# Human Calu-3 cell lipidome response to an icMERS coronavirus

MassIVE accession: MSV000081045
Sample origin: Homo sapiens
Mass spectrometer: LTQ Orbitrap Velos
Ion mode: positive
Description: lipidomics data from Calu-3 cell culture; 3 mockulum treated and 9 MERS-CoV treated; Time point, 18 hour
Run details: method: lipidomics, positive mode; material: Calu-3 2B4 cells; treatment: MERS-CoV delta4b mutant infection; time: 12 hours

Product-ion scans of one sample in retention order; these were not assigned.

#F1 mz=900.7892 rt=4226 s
288.255  5;
313.245  7;
314.293  6;
551.614  10;
552.623  25;
553.606  19;
577.625  20;
578.642  54;
579.609  46;
599.586  6;
600.610  9;
601.615  10;
625.630  10;
626.642  39;
627.636  42;
865.901  5;
882.986  19;
883.867  100

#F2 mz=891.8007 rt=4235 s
549.596  37;
551.633  26;
552.596  21;
575.553  23;
577.560  31;
578.515  22;
587.529  31;
607.513  32;
609.527  47;
621.581  33;
623.629  20;
635.550  100;
649.534  41;
831.848  40;
833.039  26;
873.136  45;
873.958  74;
874.843  29

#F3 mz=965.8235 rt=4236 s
617.658  23;
618.642  87;
619.633  100;
620.631  25;
650.658  12;
665.639  15;
682.563  12;
683.523  63;
684.576  18;
685.526  17;
709.544  34;
711.517  18;
880.806  58;
889.270  19;
905.961  19;
947.246  35;
947.966  77;
948.896  45

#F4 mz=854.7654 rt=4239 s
509.513  13;
510.518  22;
570.592  9;
571.532  34;
572.537  58;
573.532  34;
574.602  23;
575.544  9;
576.649  8;
597.551  38;
598.558  100;
599.545  66;
600.555  46;
601.573  22;
626.603  20;
627.587  12;
796.711  10;
838.763  14

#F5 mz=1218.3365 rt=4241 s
296.332  2;
352.394  2;
353.398  2;
591.663  2;
608.672  41;
609.675  100;
610.678  74;
611.681  16

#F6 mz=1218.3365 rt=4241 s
609.118  89;
609.832  100;
610.631  57;
611.556  2

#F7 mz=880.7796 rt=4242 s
575.655  7;
576.652  10;
577.638  6;
578.625  7;
579.733  6;
596.638  7;
597.625  50;
598.624  100;
599.615  59;
600.612  53;
601.619  20;
602.633  7;
623.632  31;
624.634  79;
625.632  47;
626.642  29;
627.633  11;
822.786  16

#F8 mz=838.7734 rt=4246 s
524.614  11;
525.595  11;
537.628  20;
538.629  53;
539.610  53;
550.607  17;
551.619  27;
552.621  26;
553.623  27;
563.667  24;
564.626  91;
565.627  100;
577.645  12;
578.649  37;
579.646  48;
592.665  18;
593.661  26;
821.888  20

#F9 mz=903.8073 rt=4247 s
573.611  22;
578.674  21;
579.667  21;
580.687  11;
601.655  23;
602.669  34;
603.674  58;
604.677  54;
605.692  22;
606.675  15;
619.610  26;
628.701  9;
629.672  21;
630.678  19;
647.636  66;
868.934  15;
885.992  17;
886.942  100

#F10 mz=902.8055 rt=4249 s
576.569  3;
577.599  17;
578.594  23;
579.622  21;
600.626  4;
601.616  20;
602.613  49;
603.600  55;
604.615  17;
605.604  17;
627.582  7;
628.605  21;
629.613  31;
630.620  4;
631.634  4;
867.864  19;
884.899  16;
885.868  100

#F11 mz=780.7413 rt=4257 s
95.085  20;
115.049  15;
115.075  24;
146.981  23;
184.074  100;
340.210  16;
389.307  37;
414.700  19;
445.284  13;
454.196  20;
460.899  15;
509.458  18;
510.851  15;
597.489  21;
699.250  19;
721.501  16

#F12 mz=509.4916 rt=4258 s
99.050  29;
109.088  17;
113.079  29;
123.125  17;
127.076  23;
141.086  29;
155.135  32;
169.129  33;
211.199  34;
225.183  55;
263.299  46;
269.246  50;
281.300  82;
451.012  63;
454.554  60;
490.452  23;
491.310  100;
492.390  18

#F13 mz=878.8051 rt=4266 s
577.784  40;
578.703  100;
579.590  79;
580.243  3;
603.686  13;
604.667  45;
605.634  42;
860.879  6;
861.870  20

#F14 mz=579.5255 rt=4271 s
123.070  11;
135.075  14;
137.110  13;
149.105  11;
151.096  11;
165.146  10;
239.263  54;
240.233  39;
247.277  22;
248.263  23;
265.270  100;
266.265  100;
267.268  15;
313.318  15;
314.322  17;
321.343  16;
322.332  23;
504.600  19

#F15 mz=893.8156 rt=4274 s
534.562  16;
563.668  15;
570.472  15;
577.651  37;
591.668  16;
593.523  13;
608.767  14;
609.578  14;
611.653  21;
615.601  16;
623.726  28;
637.318  68;
833.390  13;
835.362  41;
847.638  15;
875.031  32;
875.854  100;
876.970  24

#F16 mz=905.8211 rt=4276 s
577.610  2;
578.598  2;
579.597  2;
601.627  7;
603.663  14;
604.656  58;
605.645  100;
606.632  74;
607.585  3;
621.561  11;
632.772  2;
649.614  10;
887.788  4;
888.899  28

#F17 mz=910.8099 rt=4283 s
564.662  17;
565.602  12;
579.629  8;
599.708  7;
604.691  10;
605.669  12;
606.717  8;
624.657  12;
625.650  40;
626.668  86;
627.651  100;
628.648  34;
629.698  7;
652.681  7;
653.643  19;
654.679  10;
892.897  19;
893.991  17

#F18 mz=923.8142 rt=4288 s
313.303  21;
576.627  18;
577.657  37;
578.643  50;
591.642  15;
593.600  28;
625.692  25;
626.618  22;
639.628  55;
640.707  35;
641.704  19;
653.705  30;
667.728  15;
863.842  15;
865.880  30;
905.214  20;
905.975  60;
906.882  100

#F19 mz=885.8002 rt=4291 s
289.195  12;
341.300  5;
345.272  7;
527.528  15;
538.580  7;
545.555  11;
555.609  8;
573.542  6;
579.619  23;
601.616  100;
603.583  38;
605.674  6;
627.600  8;
628.670  9;
629.620  56;
867.152  7;
867.862  55;
868.846  25

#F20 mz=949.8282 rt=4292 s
313.321  34;
369.309  17;
577.646  33;
591.664  16;
603.805  28;
604.671  45;
619.616  69;
651.550  17;
653.637  47;
665.622  72;
667.641  25;
679.711  15;
889.836  25;
890.828  19;
891.538  31;
930.933  34;
931.952  100;
932.884  98

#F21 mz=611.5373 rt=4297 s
281.234  7;
295.226  11;
296.310  6;
297.311  12;
298.374  5;
353.409  17;
354.415  10;
369.324  7;
371.398  4;
592.734  100;
593.720  23

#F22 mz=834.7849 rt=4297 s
125.000  3;
184.074  100;
185.077  19;
186.078  6

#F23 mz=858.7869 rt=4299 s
184.021  100;
185.003  10;
537.727  6;
538.574  12;
573.668  2;
574.908  4;
575.666  5;
576.594  4;
577.682  15;
595.644  3;
601.627  9;
602.606  19;
603.654  25;
799.835  4;
801.069  3;
841.152  12;
841.975  21;
842.980  14

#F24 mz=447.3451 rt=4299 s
85.080  29;
99.087  25;
141.092  93;
148.991  14;
166.971  3;
289.133  100;
307.221  44;
429.492  4

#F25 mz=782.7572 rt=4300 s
91.001  7;
146.982  18;
151.084  5;
184.074  100;
184.883  6;
186.810  6;
221.930  5;
237.919  5;
391.452  5;
452.246  5;
470.339  5;
571.733  5;
577.517  9;
599.499  11;
763.557  6

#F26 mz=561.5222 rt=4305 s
120.991  15;
123.063  16;
135.022  19;
137.041  13;
149.071  19;
151.050  11;
163.149  20;
177.123  17;
191.125  10;
205.181  13;
219.137  14;
233.239  9;
237.183  14;
279.233  11;
289.356  58;
295.197  14;
307.296  100;
543.573  42

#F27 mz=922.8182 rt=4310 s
95.085  17;
172.824  11;
184.073  49;
243.783  10;
292.178  11;
409.075  10;
422.422  13;
551.263  10;
577.527  19;
615.526  13;
637.514  12;
649.496  13;
809.705  15;
810.699  100;
866.763  57

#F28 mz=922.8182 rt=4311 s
311.224  4;
577.609  100;
609.613  4;
623.586  8;
625.607  5;
635.684  2;
637.592  13;
638.566  5;
639.620  9;
640.614  3;
649.641  5;
651.610  17;
665.632  14;
865.870  9;
866.841  20;
904.012  3;
905.142  8;
905.885  32

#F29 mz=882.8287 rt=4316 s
551.624  8;
552.658  9;
577.624  12;
578.675  22;
579.660  67;
580.673  97;
581.671  100;
582.683  65;
583.681  39;
599.626  64;
601.638  46;
605.745  11;
606.701  14;
607.672  41;
608.698  72;
609.675  43;
627.683  55;
865.903  13

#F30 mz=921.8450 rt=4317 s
577.743  9;
592.703  6;
601.679  8;
605.710  6;
621.728  6;
622.784  8;
637.669  18;
638.771  5;
651.541  6;
664.753  5;
665.728  12;
809.824  17;
861.815  8;
863.485  12;
865.893  100;
903.034  4;
903.987  27;
905.076  8

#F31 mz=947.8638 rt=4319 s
577.655  22;
603.774  50;
605.663  92;
618.788  24;
619.790  32;
627.736  40;
663.747  89;
664.740  37;
665.746  40;
677.807  23;
888.003  50;
889.039  26;
889.840  35;
892.060  66;
913.216  24;
929.051  66;
930.070  100;
931.053  40

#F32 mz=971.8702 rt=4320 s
620.739  11;
621.735  16;
622.737  11;
639.659  9;
643.619  12;
657.730  11;
658.791  7;
669.674  10;
670.840  12;
672.877  8;
687.740  13;
714.717  7;
715.807  9;
912.045  23;
913.940  11;
937.063  8;
954.015  76;
955.040  100

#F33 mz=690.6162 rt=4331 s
96.973  6;
100.112  8;
162.093  8;
184.073  100;
203.021  8;
206.897  9;
215.212  8;
283.233  9;
481.901  8;
541.618  8;
556.146  7

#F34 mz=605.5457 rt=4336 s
135.057  10;
137.074  6;
149.076  9;
151.080  6;
165.133  6;
247.244  22;
248.250  9;
249.249  6;
265.256  100;
266.261  35;
267.255  23;
293.322  11;
321.330  15;
322.342  8;
341.374  17;
530.635  11;
531.626  12;
587.704  7

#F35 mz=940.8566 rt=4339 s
315.301  10;
591.710  13;
592.717  34;
593.698  29;
607.684  11;
608.704  5;
612.799  4;
613.677  4;
639.746  5;
640.726  10;
641.717  12;
652.680  4;
653.747  5;
655.715  20;
656.685  11;
922.029  10;
923.087  14;
923.988  100

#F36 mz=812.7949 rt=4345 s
115.922  5;
163.145  6;
181.955  6;
184.074  100;
225.835  6;
292.125  6;
573.017  6;
595.059  7;
607.382  8;
720.449  7

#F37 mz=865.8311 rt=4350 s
538.732  5;
551.436  8;
552.559  8;
563.670  17;
564.614  38;
565.607  42;
566.709  69;
577.667  23;
578.706  36;
579.719  10;
580.694  16;
590.728  13;
591.647  47;
592.634  100;
594.773  6;
606.679  8;
847.994  25;
849.010  43

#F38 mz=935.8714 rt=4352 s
578.672  29;
579.665  34;
580.645  15;
604.675  15;
605.706  38;
606.706  58;
607.695  71;
608.686  31;
632.737  39;
633.717  79;
634.713  97;
635.699  100;
636.694  52;
660.729  20;
661.724  45;
662.710  22;
917.892  24;
918.963  35

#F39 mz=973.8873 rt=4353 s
607.738  12;
617.671  13;
643.532  20;
645.491  16;
646.710  13;
663.901  15;
670.749  15;
671.822  22;
673.908  21;
674.754  20;
691.746  17;
733.494  17;
913.909  31;
915.621  17;
937.984  19;
938.967  14;
955.902  99;
956.966  100

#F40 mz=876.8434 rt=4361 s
549.573  3;
563.609  4;
575.570  6;
577.568  100;
579.590  2;
591.612  3;
603.576  52;
605.594  5;
859.840  15

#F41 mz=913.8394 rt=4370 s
240.230  3;
268.247  10;
269.307  5;
566.678  4;
599.587  14;
600.571  24;
627.611  45;
628.610  100;
629.617  10;
630.630  5;
631.694  3;
655.645  16;
656.617  41;
657.676  3;
855.042  6;
895.013  9;
895.944  23;
896.940  23

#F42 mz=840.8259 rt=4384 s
537.679  11;
539.697  12;
553.554  21;
559.619  11;
565.661  31;
566.904  45;
567.716  57;
581.600  14;
588.778  14;
780.840  14;
782.912  25;
784.911  11;
793.696  15;
804.607  11;
805.654  13;
822.013  22;
822.925  100;
823.991  51

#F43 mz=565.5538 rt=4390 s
113.100  18;
125.111  9;
127.101  26;
137.081  11;
141.113  16;
155.146  31;
169.122  30;
197.226  22;
211.233  18;
225.257  15;
239.164  20;
253.291  33;
297.340  50;
309.385  100;
325.399  23;
505.496  10;
547.630  23;
548.488  17

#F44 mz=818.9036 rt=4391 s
506.567  2;
507.570  1;
534.599  2;
535.602  1;
562.630  6;
563.634  2;
590.661  2;
591.664  1;
800.899  4;
801.903  2;
818.908  100

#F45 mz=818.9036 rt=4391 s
506.790  16;
534.817  14;
562.859  46;
590.900  17;
801.106  100;
802.120  10

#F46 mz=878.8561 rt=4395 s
551.614  8;
565.736  3;
577.634  97;
578.642  11;
579.637  84;
591.631  4;
604.762  6;
605.658  100;
607.674  3;
633.738  3;
861.889  14

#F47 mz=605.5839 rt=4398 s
135.040  16;
137.122  12;
149.096  18;
151.173  14;
165.107  16;
191.212  8;
265.259  100;
266.227  20;
267.279  39;
293.354  17;
309.294  12;
321.307  28;
335.360  13;
349.409  28;
363.445  10;
531.726  15;
587.006  14;
587.653  33

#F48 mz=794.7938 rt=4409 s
297.293  6;
311.338  5;
325.336  28;
339.359  13;
353.367  60;
367.391  15;
381.404  41;
395.403  15;
409.460  34;
423.465  42;
437.495  23;
451.531  66;
465.522  25;
479.559  100;
493.569  22;
507.586  55;
521.596  11;
535.614  12

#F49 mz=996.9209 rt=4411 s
315.355  9;
627.658  9;
628.713  11;
647.797  8;
648.763  25;
649.909  25;
663.752  7;
664.817  16;
711.791  7;
712.787  10;
722.839  10;
723.780  11;
739.828  7;
740.885  10;
937.055  11;
939.150  8;
979.054  80;
980.028  100

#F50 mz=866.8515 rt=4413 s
551.611  6;
563.689  5;
565.789  43;
566.771  12;
567.727  7;
578.676  10;
579.640  28;
585.716  4;
592.726  6;
593.676  100;
607.750  9;
621.806  11;
790.812  4;
807.065  5;
807.895  6;
808.861  6;
848.938  32;
849.902  17

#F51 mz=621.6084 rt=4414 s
165.174  10;
169.059  12;
183.158  11;
233.206  11;
281.273  17;
282.334  13;
309.342  10;
319.364  14;
320.358  13;
336.418  12;
338.382  14;
346.405  49;
363.396  57;
364.409  100;
391.435  25;
392.464  44;
602.630  11;
603.586  13

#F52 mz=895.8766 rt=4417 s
95.086  60;
109.101  100;
123.117  69;
129.994  29;
137.133  53;
201.127  35;
214.228  40;
279.013  38;
313.251  67;
434.406  34;
465.212  45;
506.926  33;
709.626  42;
770.860  38;
869.720  36;
876.853  44;
877.921  59

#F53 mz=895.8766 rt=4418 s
565.672  20;
566.588  20;
567.718  15;
593.739  12;
594.660  33;
595.761  26;
596.732  18;
620.678  44;
621.666  95;
622.688  79;
639.444  13;
649.594  18;
650.745  16;
836.622  13;
837.878  23;
877.188  18;
877.986  100;
878.964  58

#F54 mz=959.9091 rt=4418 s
576.594  12;
603.644  15;
604.719  34;
606.686  10;
631.700  21;
632.740  23;
658.786  17;
659.811  44;
660.720  100;
686.759  17;
688.825  11;
899.984  14;
901.209  10;
902.132  17;
925.024  15;
941.110  26;
942.006  67;
942.997  83

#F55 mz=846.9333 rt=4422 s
296.332  9;
352.395  5;
520.584  2;
534.599  27;
535.603  11;
538.594  2;
562.631  4;
563.634  2;
576.647  4;
590.662  47;
591.665  20;
592.668  3;
594.657  5;
595.661  2;
828.930  17;
829.934  11;
830.937  3;
846.939  100

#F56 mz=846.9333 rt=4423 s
534.454  3;
535.105  23;
562.943  4;
577.074  3;
590.399  3;
591.040  51;
594.951  3;
829.280  100

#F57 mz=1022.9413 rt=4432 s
611.621  4;
639.678  5;
647.743  5;
653.693  7;
655.669  5;
673.706  12;
675.721  40;
676.718  20;
677.778  23;
721.758  9;
723.795  9;
735.705  3;
749.726  6;
937.865  11;
962.875  3;
965.103  3;
1005.120  18;
1005.958  100

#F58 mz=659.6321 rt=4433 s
149.077  11;
177.145  9;
179.055  11;
219.255  10;
247.221  12;
261.258  13;
265.199  15;
321.388  24;
359.365  51;
363.344  9;
373.389  36;
377.374  100;
391.416  56;
405.453  16;
599.490  11;
601.547  10;
641.575  69;
642.613  15

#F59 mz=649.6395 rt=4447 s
155.036  6;
211.223  6;
220.227  6;
233.251  6;
247.284  6;
261.198  6;
276.231  7;
281.293  6;
297.212  6;
364.426  7;
365.437  9;
373.371  28;
374.376  50;
375.373  25;
391.396  52;
392.418  100;
393.402  38;
631.647  11

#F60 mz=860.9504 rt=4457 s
97.101  4;
111.117  3;
125.000  2;
184.074  100;
185.077  20;
186.078  7;
370.368  4;
860.958  30

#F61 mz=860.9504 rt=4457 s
184.029  10;
185.096  4;
356.325  2;
504.466  5;
520.774  2;
561.492  3;
563.627  3;
575.548  4;
589.686  3;
603.470  4;
604.421  5;
798.845  2;
801.784  4;
802.612  3;
841.955  6;
842.988  34;
843.930  100

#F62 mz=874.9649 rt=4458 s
296.332  3;
324.364  3;
352.395  5;
548.615  2;
562.630  29;
563.634  12;
566.625  3;
590.661  17;
591.665  7;
594.656  2;
618.693  18;
619.696  8;
646.725  6;
647.728  3;
856.960  17;
857.964  11;
858.968  2;
874.971  100

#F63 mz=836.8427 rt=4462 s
118.924  3;
146.982  6;
168.082  3;
184.074  100;
192.970  3;
193.189  3;
388.477  3;
430.086  4;
446.718  4;
465.147  3;
535.471  3;
563.504  17;
565.515  6;
653.616  5;
656.229  3;
700.684  3;
752.501  4;
812.440  3

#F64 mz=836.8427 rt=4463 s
339.314  19;
353.343  11;
367.395  62;
381.389  8;
395.393  30;
423.447  37;
451.499  53;
479.540  79;
493.555  19;
507.589  100;
521.584  17;
535.599  43;
537.553  9;
549.618  7;
563.586  19;
565.572  7;
777.789  8;
818.841  10

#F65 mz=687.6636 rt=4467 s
247.217  14;
321.319  8;
349.366  31;
373.437  17;
387.404  42;
431.131  10;
432.226  8;
613.595  13;
627.395  28;
628.423  10;
629.700  23;
631.827  12;
645.586  7;
651.677  8;
668.839  7;
669.735  100;
670.649  35;
671.737  10

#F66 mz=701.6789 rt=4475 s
219.220  8;
233.187  8;
247.220  10;
261.274  8;
265.235  6;
275.339  10;
289.276  10;
293.247  8;
307.289  9;
317.338  8;
351.375  9;
363.394  9;
373.438  58;
391.451  100;
401.495  55;
419.471  78;
683.734  25;
684.719  7

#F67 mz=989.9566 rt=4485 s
577.633  11;
578.623  21;
603.625  27;
604.690  34;
605.750  16;
606.746  23;
634.789  7;
662.917  10;
687.883  15;
688.771  47;
689.802  55;
690.784  100;
715.906  8;
716.774  28;
930.060  15;
954.151  7;
972.036  39;
973.128  38

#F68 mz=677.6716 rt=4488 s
141.060  11;
183.158  13;
197.167  15;
253.174  12;
309.319  12;
323.361  13;
324.363  16;
337.363  14;
364.192  10;
376.440  19;
392.396  16;
393.453  29;
394.454  16;
603.465  12;
617.417  47;
618.659  11;
659.549  100;
660.606  37

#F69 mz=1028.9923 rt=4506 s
90.010  24;
162.968  27;
165.813  28;
184.073  100;
207.785  26;
352.745  27;
388.041  40;
389.035  30;
390.034  38;
419.951  31;
437.228  26;
567.761  30;
717.099  27;
990.229  34

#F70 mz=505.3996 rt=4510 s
404.460  4;
417.393  5;
432.411  4;
443.530  3;
445.496  24;
446.499  5;
447.426  16;
448.538  4;
455.550  4;
460.521  3;
463.410  6;
469.363  12;
470.486  4;
478.354  4;
486.846  17;
487.479  100;
488.432  26;
496.768  18

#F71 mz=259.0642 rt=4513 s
113.074  17;
147.186  11;
157.065  18;
162.012  11;
177.101  12;
189.067  18;
195.124  11;
199.128  83;
200.132  11;
211.130  12;
213.198  16;
216.105  17;
217.128  67;
223.211  21;
225.107  19;
240.130  29;
241.046  100;
242.155  88

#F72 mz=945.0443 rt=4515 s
295.191  3;
370.310  4;
558.315  3;
645.705  9;
671.702  4;
756.872  3;
782.765  16;
783.631  9;
808.793  3;
885.001  9;
886.271  9;
887.158  7;
893.905  3;
908.915  7;
909.962  6;
926.087  7;
927.094  44;
928.010  100

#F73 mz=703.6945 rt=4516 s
183.189  7;
183.981  100;
197.179  7;
293.297  7;
307.299  8;
335.347  10;
339.287  22;
340.350  26;
364.288  72;
365.301  69;
373.386  13;
375.450  9;
391.414  29;
419.498  16;
643.490  16;
684.694  10;
685.669  88;
686.765  21

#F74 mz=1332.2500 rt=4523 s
285.214  5;
327.378  6;
381.339  4;
546.705  6;
681.762  4;
722.909  6;
886.969  4;
1023.138  9;
1091.127  5;
1159.063  6;
1191.386  5;
1233.444  6;
1272.417  14;
1273.369  5;
1274.522  5;
1313.457  6;
1314.435  27;
1315.296  100
